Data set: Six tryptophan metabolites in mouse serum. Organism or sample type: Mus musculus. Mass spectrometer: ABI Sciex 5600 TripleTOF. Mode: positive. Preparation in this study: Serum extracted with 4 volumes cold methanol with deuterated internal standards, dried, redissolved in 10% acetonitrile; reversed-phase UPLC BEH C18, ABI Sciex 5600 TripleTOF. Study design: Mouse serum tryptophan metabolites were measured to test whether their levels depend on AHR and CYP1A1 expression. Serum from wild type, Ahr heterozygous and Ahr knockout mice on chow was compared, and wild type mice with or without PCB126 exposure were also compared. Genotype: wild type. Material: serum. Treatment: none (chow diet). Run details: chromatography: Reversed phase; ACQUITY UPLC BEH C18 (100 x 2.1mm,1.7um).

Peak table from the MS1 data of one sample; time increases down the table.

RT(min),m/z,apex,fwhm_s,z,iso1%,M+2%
12.78,590.375,3.7e2,23,-,-,-
12.78,423.234,3.4e2,13,-,-,-
12.82,447.305,1.2e3,28,-,-,-
12.82,681.434,1.2e3,18,-,-,-
12.82,353.156,1.1e3,75,-,-,-
12.82,393.224,7.8e2,18,-,-,-
12.82,644.285,6.6e2,26,-,-,-
12.82,431.315,5.5e2,31,-,-,-
12.82,363.182,5.5e2,39,-,-,-
12.82,482.290,5.5e2,54,-,-,-
12.82,375.211,3.8e2,26,-,-,-
12.86,540.360,2.0e3,8,-,-,-
12.86,608.371,1.4e3,13,-,-,-
12.86,359.216,1.3e3,16,-,-,-
12.86,473.321,1.3e3,49,-,-,-
12.86,505.330,1.2e3,18,1,35,-
12.86,471.305,9.3e2,36,-,-,-
12.86,253.179,7.9e2,16,-,-,-
12.86,725.459,6.4e2,13,-,-,-
12.86,435.270,6.0e2,18,-,-,-
12.86,588.427,5.8e2,13,-,-,-
12.86,738.465,5.6e2,10,-,-,-
12.86,737.462,5.3e2,13,-,-,-
12.86,442.210,4.1e2,47,-,-,-
12.91,477.320,2.7e3,8,-,-,-
12.91,257.173,2.5e3,13,-,-,-
12.91,267.156,1.6e3,13,-,-,-
12.91,593.382,1.6e3,16,-,-,-
12.91,630.386,1.3e3,16,2,71,-
12.91,243.157,1.3e3,10,-,-,-
12.91,652.396,1.2e3,10,-,-,-
12.91,373.151,1.1e3,18,-,-,-
12.91,461.305,1.0e3,10,-,-,-
12.91,671.931,9.0e2,26,-,-,-
12.91,693.435,7.9e2,16,-,-,-
12.91,575.363,4.8e2,16,-,-,-
12.95,637.409,1.8e3,16,-,-,-
12.95,265.178,1.6e3,23,-,-,-
12.95,225.183,1.6e3,13,-,-,-
12.95,469.327,1.5e3,10,-,-,-
12.95,549.356,1.4e3,18,-,-,-
12.95,553.351,1.4e3,10,-,-,-
12.95,464.280,1.3e3,39,-,-,-
12.95,649.917,1.3e3,13,-,-,-
12.95,545.338,1.3e3,13,-,-,-
12.95,520.318,1.1e3,13,-,-,-
12.95,584.380,9.8e2,18,-,-,-
12.95,466.291,9.0e2,13,-,-,-
12.95,488.310,9.0e2,23,-,-,-
12.95,321.239,8.6e2,8,-,-,-
12.95,226.180,7.4e2,39,-,-,-
12.95,597.297,6.7e2,34,-,-,-
12.95,301.136,6.2e2,28,-,-,-
12.95,413.302,5.8e2,26,-,-,-
12.95,439.321,5.8e2,13,-,-,-
12.95,361.232,5.5e2,34,-,-,-
12.95,289.178,5.3e2,36,-,-,-
12.95,335.125,5.2e2,28,-,-,-
12.95,403.237,4.6e2,16,-,-,-
12.95,115.963,3.5e2,49,-,-,-
12.95,339.113,3.1e2,36,-,-,-
12.99,490.290,9.9e2,26,-,-,-
12.99,384.307,8.9e2,18,-,-,-
12.99,406.292,4.7e2,16,-,-,-
12.99,60.044,3.0e2,88,-,-,-
13.04,422.323,2.5e3,8,-,-,-
13.04,249.183,2.0e3,16,-,-,-
13.04,295.188,1.6e3,23,-,-,-
13.04,267.194,1.5e3,16,-,-,-
13.04,519.321,5.2e2,21,-,-,-
13.04,651.387,4.0e2,13,-,-,-
13.08,725.444,1.1e3,13,-,-,-
13.08,317.171,1.1e3,8,-,-,-
13.08,277.177,8.5e2,16,-,-,-
13.08,700.953,7.8e2,13,-,-,-
13.08,488.820,6.5e2,18,-,-,-
13.08,491.798,5.3e2,23,-,-,-
13.08,124.086,3.2e2,62,-,-,-
13.12,588.363,2.7e3,16,1,37,-
13.12,167.069,2.5e3,10,-,-,-
13.12,615.375,1.1e3,10,-,-,-
13.12,500.302,1.1e3,18,-,-,-
13.12,351.214,1.1e3,34,-,-,-
13.12,444.795,1.1e3,23,-,-,-
13.12,337.233,1.0e3,39,-,-,-
13.12,466.810,8.7e2,18,2,85,-
13.12,423.276,8.5e2,21,-,-,-
13.12,436.277,7.0e2,13,-,-,-
13.12,679.441,5.3e2,10,-,-,-
13.12,297.240,3.4e2,16,-,-,-
13.17,871.554,1.1e3,21,-,-,-
13.21,739.476,2.4e3,18,-,-,-
13.21,783.503,1.9e3,13,-,-,-
13.21,279.193,1.1e3,21,-,-,-
13.21,386.323,1.1e3,10,-,-,-
13.21,690.495,1.0e3,13,-,-,-
13.21,425.296,8.6e2,10,-,-,-
13.21,778.545,7.3e2,13,-,-,-
13.21,237.184,3.6e2,67,-,-,-
13.25,695.451,2.9e3,13,1,38,-
13.25,651.425,2.7e3,13,1,45,-
13.25,608.403,1.4e3,13,-,-,-
13.25,568.263,9.5e2,13,-,-,-
13.25,627.906,8.8e2,31,2,56,-
13.30,564.348,2.4e3,13,-,-,-
13.30,239.163,2.2e3,18,-,-,-
13.30,443.337,2.2e3,16,-,-,-
13.30,494.358,2.1e3,18,-,-,-
13.30,586.357,1.5e3,26,-,-,-
13.30,558.417,1.4e3,10,-,-,-
13.30,83.996,1.2e3,75,-,-,-
13.30,124.963,1.2e3,65,-,-,-
13.30,319.186,1.1e3,23,-,-,-
13.30,605.892,1.1e3,23,-,-,-
13.30,553.355,9.6e2,23,-,-,-
13.30,547.357,8.3e2,16,-,-,-
13.30,357.202,7.8e2,41,-,-,-
13.34,517.841,2.5e3,13,-,-,-
13.34,539.853,2.4e3,13,2,62,-
13.34,307.186,2.4e3,8,-,-,-
13.34,561.866,1.8e3,13,2,73,-
13.34,520.822,1.4e3,10,-,-,-
13.34,346.167,1.2e3,16,-,-,-
13.34,531.340,1.1e3,28,-,-,-
13.34,572.357,7.8e2,18,-,-,-
13.34,365.227,7.2e2,23,-,-,-
13.38,495.828,2.7e3,13,-,-,-
13.38,473.816,2.6e3,13,-,-,-
13.38,498.306,2.5e3,31,2,54,-
13.38,451.803,2.2e3,16,-,-,-
13.38,403.241,2.1e3,13,-,-,-
13.38,929.594,1.7e3,10,-,-,-
13.38,465.302,1.7e3,18,-,-,-
13.38,487.313,1.6e3,18,-,-,-
13.38,309.202,1.5e3,13,-,-,-
13.38,471.339,1.3e3,13,-,-,-
13.38,514.390,1.2e3,10,-,-,-
13.38,529.365,9.6e2,10,-,-,-
13.38,515.361,9.5e2,16,-,-,-
13.38,122.095,9.1e2,80,-,-,-
13.38,493.347,6.6e2,10,-,-,-
13.43,659.407,2.3e3,10,2,56,-
13.43,432.268,2.2e3,16,-,-,-
13.43,678.940,2.1e3,16,-,-,-
13.43,429.789,2.1e3,13,2,46,-
13.43,836.586,2.0e3,10,-,-,-
13.43,525.306,1.9e3,16,-,-,-
13.43,443.287,1.6e3,10,-,-,-
13.43,703.435,1.5e3,10,-,-,-
13.43,681.417,1.3e3,26,-,-,-
13.43,321.203,1.1e3,16,-,-,-
13.43,451.299,1.0e3,34,-,-,-
13.43,399.263,9.9e2,10,-,-,-
13.43,553.864,7.0e2,13,-,-,-
13.47,637.393,2.6e3,18,2,95,-
13.47,792.559,2.3e3,18,-,-,-
13.47,656.927,2.1e3,18,2,101,-
13.47,634.912,2.0e3,16,2,103,-
13.47,646.432,1.4e3,13,-,-,-
13.51,615.378,2.6e3,21,-,-,-
13.51,588.408,2.0e3,10,-,-,-
13.51,319.159,1.5e3,28,-,-,-
13.56,527.357,2.8e3,16,-,-,-
13.56,513.858,2.5e3,16,-,-,-
13.56,560.360,2.4e3,10,-,-,-
13.56,755.504,2.3e3,10,-,-,-
13.56,524.368,2.3e3,31,-,-,-
13.56,579.899,1.6e3,13,-,-,-
13.56,627.527,7.6e2,21,-,-,-
13.60,707.957,2.7e3,16,2,68,-
13.60,491.844,2.4e3,10,-,-,-
13.60,626.404,1.9e3,21,-,-,-
13.60,126.960,8.8e2,54,-,-,-
13.68,609.418,2.7e3,13,-,-,-
13.68,244.190,2.6e3,16,-,-,-
13.68,639.445,2.4e3,13,-,-,-
13.68,450.294,2.3e3,21,-,-,-
13.68,226.179,2.1e3,13,-,-,-
13.68,560.687,1.9e3,21,-,-,-
13.68,631.435,1.7e3,18,-,-,-
13.73,431.381,2.9e3,10,-,-,-
13.73,622.260,2.7e3,21,-,-,-
13.73,439.275,2.4e3,10,-,-,-
13.73,700.448,2.0e3,18,-,-,-
13.73,699.956,1.1e3,10,-,-,-
13.77,762.556,2.8e3,10,-,-,-
13.77,543.387,2.3e3,13,-,-,-
13.77,579.369,1.9e3,26,-,-,-
13.81,714.965,2.7e3,26,-,-,-
13.81,673.452,2.4e3,10,-,-,-
13.81,582.292,1.2e3,10,-,-,-
13.86,531.857,2.9e3,23,-,-,-
13.86,498.851,2.4e3,13,2,79,-
13.86,739.455,2.1e3,31,-,-,-
13.94,616.429,2.7e3,26,-,-,-
13.99,618.911,2.5e3,13,-,-,-
13.99,692.954,2.4e3,18,-,-,-
13.99,673.416,2.4e3,16,2,60,-
13.99,790.995,1.8e3,18,-,-,-
13.99,124.964,1.8e3,13,-,-,-
